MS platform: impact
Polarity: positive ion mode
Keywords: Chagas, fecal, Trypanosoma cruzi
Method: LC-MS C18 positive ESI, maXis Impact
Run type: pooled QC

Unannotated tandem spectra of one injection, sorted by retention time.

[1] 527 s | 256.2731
{69.0757, 38}, {70.0725, 50}, {83.0907, 30}, {84.0860, 89}, {97.1059, 39}, {98.1030, 27}, {182.1958, 24}, {238.2563, 100}, {239.2582, 23}

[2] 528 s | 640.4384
{87.0496, 81}, {117.0943, 90}, {175.1389, 58}, {447.2730, 45}, {448.2943, 46}, {525.2889, 90}, {542.2474, 57}, {638.0701, 61}, {638.3912, 100}, {638.7120, 56}

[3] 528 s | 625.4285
{393.9698, 2}, {455.9852, 3}, {475.9928, 2}, {477.9927, 5}, {540.0058, 12}, {558.0151, 4}, {622.0297, 100}, {623.0331, 21}

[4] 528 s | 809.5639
{99.0852, 57}, {117.0967, 100}, {133.0886, 45}, {157.1246, 71}, {175.1386, 52}, {186.1280, 55}, {233.1792, 53}, {447.3033, 48}, {725.4685, 39}, {783.5123, 38}

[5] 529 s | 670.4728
{117.0967, 100}, {175.1391, 63}, {186.1249, 45}, {389.2523, 81}, {447.2926, 81}, {505.3368, 78}, {563.3739, 50}, {621.4169, 53}, {667.7350, 45}, {668.3951, 52}

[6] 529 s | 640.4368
{115.0781, 61}, {157.1255, 62}, {175.1414, 83}, {389.2613, 61}, {447.2945, 89}, {542.2407, 67}, {563.3849, 100}, {637.4084, 73}, {638.3832, 92}, {638.7090, 64}

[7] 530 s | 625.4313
{393.9714, 3}, {455.9885, 2}, {475.9981, 2}, {477.9903, 5}, {540.0060, 12}, {541.0114, 3}, {558.0164, 3}, {622.0299, 100}, {623.0324, 23}

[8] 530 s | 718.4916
{117.0574, 45}, {117.0949, 80}, {133.0905, 37}, {157.1264, 38}, {175.1022, 36}, {175.1365, 100}, {505.2952, 64}, {563.3409, 57}, {621.3850, 39}, {679.4376, 42}

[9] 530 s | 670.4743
{117.0978, 85}, {157.1088, 59}, {157.1267, 59}, {175.1360, 57}, {186.1282, 84}, {389.2566, 77}, {447.2914, 81}, {505.3358, 66}, {621.4176, 51}, {667.7293, 100}

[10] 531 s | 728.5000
{108.0914, 51}, {117.0956, 100}, {137.1116, 51}, {157.1258, 60}, {175.1368, 92}, {233.1818, 61}, {389.2531, 50}, {447.2622, 38}, {505.3384, 45}, {621.3967, 39}

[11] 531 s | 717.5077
{117.0593, 68}, {117.0959, 49}, {175.1389, 61}, {306.2837, 55}, {389.2181, 63}, {447.2608, 75}, {505.2941, 71}, {563.3441, 98}, {621.3842, 100}, {679.4236, 65}

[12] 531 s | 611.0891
{115.0815, 18}, {117.0960, 42}, {133.0908, 18}, {175.1385, 23}, {371.2477, 17}, {389.2504, 17}, {447.2951, 24}, {505.3380, 24}, {567.3378, 17}, {609.3430, 100}
